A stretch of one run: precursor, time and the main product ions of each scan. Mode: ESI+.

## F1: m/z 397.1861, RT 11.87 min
m/z	norm. int. %
121.0652	100
271.1523	63
165.0910	40
89.0594	35
209.0736	32
209.1180	30
223.0960	30
395.2067	28
137.0595	27
207.1065	25

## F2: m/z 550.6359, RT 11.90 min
m/z	norm. int. %
550.6335	100
123.0415	8
547.3945	5
181.0859	5
333.1669	5
207.9434	5
298.3430	5
249.1122	4

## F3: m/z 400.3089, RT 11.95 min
m/z	norm. int. %
121.0653	100
400.3098	100
165.0919	69
89.0593	62
271.1550	60
233.1921	29
255.1246	25
139.0744	20

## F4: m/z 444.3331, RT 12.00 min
m/z	norm. int. %
444.3391	100
121.0646	39
165.0901	33
197.0813	30
123.0394	26
277.2122	25
233.1899	19
179.1044	18
211.0898	15
389.3041	15
315.1629	14

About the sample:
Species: Homo sapiens
Acquired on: maXis
Treatment: flash freeze
Material: urine
Dataset: Urine Storage Study 5.16.22
